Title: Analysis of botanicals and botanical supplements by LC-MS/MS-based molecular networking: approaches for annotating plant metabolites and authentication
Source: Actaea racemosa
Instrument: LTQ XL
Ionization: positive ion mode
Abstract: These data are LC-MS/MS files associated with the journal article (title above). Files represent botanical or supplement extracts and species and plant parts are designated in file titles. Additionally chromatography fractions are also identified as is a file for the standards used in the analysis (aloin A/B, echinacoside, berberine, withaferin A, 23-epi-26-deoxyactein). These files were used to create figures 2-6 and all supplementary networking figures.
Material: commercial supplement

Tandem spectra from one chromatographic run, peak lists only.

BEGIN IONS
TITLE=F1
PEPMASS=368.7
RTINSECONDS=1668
236.9 5
281.1 10
300.2 5
301.3 33
310.3 5
311.2 10
323.2 5
324.5 32
327.1 16
336.4 16
337.3 90
350.6 4
351.4 11
368.6 100
END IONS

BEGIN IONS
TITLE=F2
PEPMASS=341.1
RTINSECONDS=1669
157.1 17
197.0 32
209.0 16
253.2 39
273.1 52
279.2 16
285.5 22
296.3 22
299.2 15
308.3 15
309.3 100
322.4 23
323.2 28
325.0 28
END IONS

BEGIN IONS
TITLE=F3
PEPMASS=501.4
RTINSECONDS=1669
329.2 6
384.1 11
385.3 8
398.2 10
399.3 25
411.5 7
413.2 30
426.2 7
427.3 30
441.4 14
455.4 9
469.4 8
483.6 15
501.4 100
END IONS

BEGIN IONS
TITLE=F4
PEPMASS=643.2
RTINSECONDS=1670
341.2 67
353.1 38
559.7 24
563.4 40
575.2 34
583.5 25
585.5 33
610.4 49
611.6 60
613.7 43
624.5 70
625.6 100
634.3 93
643.6 45
END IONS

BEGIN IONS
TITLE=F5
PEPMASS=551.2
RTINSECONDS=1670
287.3 21
295.8 10
298.3 76
299.5 11
369.7 9
465.6 12
483.3 16
491.4 23
518.7 17
519.6 13
521.7 12
533.6 13
541.6 12
550.8 100
END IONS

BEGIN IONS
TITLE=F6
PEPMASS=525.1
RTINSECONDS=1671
211.0 15
370.9 17
448.8 18
456.4 18
465.7 13
466.6 11
479.4 11
481.4 12
490.0 12
492.5 26
493.5 100
506.6 11
507.4 21
524.7 60
END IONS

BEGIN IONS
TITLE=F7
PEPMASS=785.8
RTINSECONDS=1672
532.5 9
649.0 14
711.8 17
717.1 11
725.8 100
726.9 25
727.9 61
728.8 12
743.8 11
753.8 35
766.8 22
767.8 42
769.1 20
785.8 10
END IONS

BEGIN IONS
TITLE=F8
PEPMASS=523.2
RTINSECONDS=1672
211.1 65
267.1 14
270.3 93
271.4 26
298.3 100
313.4 24
330.4 14
377.2 15
455.3 40
465.5 20
477.1 17
491.5 63
505.4 18
513.8 61
END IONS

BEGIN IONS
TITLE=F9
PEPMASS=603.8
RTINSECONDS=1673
325.3 22
467.3 17
505.5 14
534.9 13
536.5 39
539.2 15
543.7 20
545.6 20
571.2 37
572.9 16
582.7 37
585.5 16
586.3 17
603.6 100
END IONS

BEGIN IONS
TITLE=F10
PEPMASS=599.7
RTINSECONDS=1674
264.9 73
297.3 48
411.6 55
463.2 99
489.4 33
524.5 52
525.5 51
531.0 66
541.6 49
553.2 38
567.5 83
582.0 82
586.8 37
599.5 100
END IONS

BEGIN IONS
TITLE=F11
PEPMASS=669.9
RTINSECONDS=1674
283.3 15
465.2 39
466.1 17
533.2 18
585.5 26
601.0 56
611.4 15
630.5 14
633.0 15
637.5 68
638.6 18
640.4 17
651.5 25
669.6 100
END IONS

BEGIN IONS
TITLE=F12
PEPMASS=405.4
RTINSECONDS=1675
277.3 10
278.1 4
283.4 12
291.4 5
305.4 4
330.2 8
337.0 46
347.3 5
355.4 4
359.2 8
364.2 8
373.3 100
376.7 4
387.5 13
END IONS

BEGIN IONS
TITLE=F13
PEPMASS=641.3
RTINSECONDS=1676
283.7 20
387.3 15
388.4 16
405.9 11
437.2 17
479.6 15
505.3 12
573.1 17
608.5 65
609.5 100
622.5 18
623.4 20
631.5 25
641.7 67
END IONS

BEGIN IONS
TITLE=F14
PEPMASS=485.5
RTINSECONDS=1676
327.2 6
329.2 100
330.2 34
331.3 6
345.3 16
383.5 6
397.4 8
411.5 8
417.3 7
425.3 5
427.4 10
439.2 6
453.4 41
467.5 9
END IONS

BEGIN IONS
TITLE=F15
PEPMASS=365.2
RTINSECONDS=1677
125.9 6
185.0 50
203.1 100
243.1 14
262.2 55
277.2 28
290.3 7
296.6 10
305.1 33
307.3 50
320.1 8
332.7 9
333.4 15
347.3 42
END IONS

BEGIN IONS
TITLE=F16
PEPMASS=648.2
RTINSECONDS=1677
361.1 48
384.9 18
400.5 42
449.4 20
471.7 22
513.3 24
531.1 22
587.8 27
611.7 25
615.6 100
618.0 30
629.8 81
633.0 30
648.4 74
END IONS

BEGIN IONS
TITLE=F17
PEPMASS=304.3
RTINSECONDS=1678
90.9 16
110.0 6
124.2 8
159.0 9
163.3 5
190.2 7
199.2 12
212.1 100
227.1 5
255.2 18
268.4 8
272.3 86
281.6 6
304.1 10
END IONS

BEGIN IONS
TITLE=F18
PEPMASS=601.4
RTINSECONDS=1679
179.1 78
194.8 28
285.5 22
294.5 24
311.1 26
417.3 30
465.1 100
543.5 68
547.3 34
569.4 78
582.7 25
583.4 29
591.4 21
592.3 30
END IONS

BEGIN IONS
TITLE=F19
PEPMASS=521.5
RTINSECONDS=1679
173.1 17
270.4 47
273.2 20
298.5 100
453.2 41
461.6 17
463.6 20
489.2 61
490.6 19
503.4 28
504.2 22
511.6 36
512.3 23
513.3 46
END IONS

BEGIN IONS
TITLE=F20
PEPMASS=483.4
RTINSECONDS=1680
171.1 7
195.0 2
227.2 3
279.7 2
312.3 3
329.2 100
343.1 16
408.4 2
421.4 3
450.4 10
451.4 13
464.4 3
465.4 6
483.4 3
END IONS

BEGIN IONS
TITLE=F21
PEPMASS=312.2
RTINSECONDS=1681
142.9 100
163.0 15
210.1 16
223.2 22
243.9 15
253.3 14
266.2 19
277.3 16
279.4 14
280.2 30
293.3 25
294.3 16
303.5 16
312.4 52
END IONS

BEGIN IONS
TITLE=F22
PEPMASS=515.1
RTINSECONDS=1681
311.1 10
329.1 14
378.9 29
399.3 9
441.4 22
447.0 100
455.3 8
457.4 21
468.5 15
469.3 14
482.4 15
483.4 8
484.8 24
497.4 25
END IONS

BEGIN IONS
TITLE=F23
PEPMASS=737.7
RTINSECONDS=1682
254.1 2
324.2 3
577.5 2
601.1 7
621.3 2
625.9 3
669.3 4
673.1 2
679.4 2
703.3 3
704.7 9
705.6 5
719.4 3
737.7 100
END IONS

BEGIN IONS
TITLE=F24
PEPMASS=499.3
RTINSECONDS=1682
329.2 31
343.3 39
362.9 60
399.4 23
413.3 49
427.4 29
430.9 100
441.5 28
453.4 19
466.5 13
467.5 17
480.6 14
490.5 19
499.5 62
END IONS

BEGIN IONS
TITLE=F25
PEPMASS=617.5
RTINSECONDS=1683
178.9 44
179.9 33
180.9 13
263.1 14
279.3 11
363.3 14
364.3 33
365.4 25
449.4 12
532.5 100
533.6 33
559.6 20
585.6 13
599.7 27
END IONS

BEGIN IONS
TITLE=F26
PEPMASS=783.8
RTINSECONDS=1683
511.2 13
531.6 35
532.4 16
538.4 18
646.9 38
662.1 23
715.0 21
723.6 40
725.8 100
736.9 13
738.9 14
764.9 17
765.9 64
783.8 16
END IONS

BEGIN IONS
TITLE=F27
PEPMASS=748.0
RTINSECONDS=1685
479.4 91
559.5 40
631.7 27
648.2 74
661.6 60
679.3 48
689.7 58
697.0 36
709.6 27
715.6 90
723.4 27
729.7 64
731.8 40
747.7 100
END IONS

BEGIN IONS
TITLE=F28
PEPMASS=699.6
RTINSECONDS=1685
481.5 18
505.3 17
539.5 18
563.1 18
623.7 25
631.1 76
639.6 22
641.8 100
645.9 16
659.6 17
667.7 49
681.9 29
690.3 21
699.7 87
END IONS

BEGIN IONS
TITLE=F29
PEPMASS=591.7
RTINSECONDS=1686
309.3 74
310.6 38
313.3 45
335.4 31
344.7 56
350.3 41
455.4 43
523.3 66
531.6 40
559.6 61
560.6 31
568.4 34
573.6 100
574.4 46
END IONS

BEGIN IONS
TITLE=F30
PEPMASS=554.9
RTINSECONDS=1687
250.0 12
311.2 11
313.2 30
314.4 41
315.2 8
327.3 29
354.1 10
418.9 12
486.5 20
494.5 11
522.4 18
523.6 26
537.4 100
545.2 16
END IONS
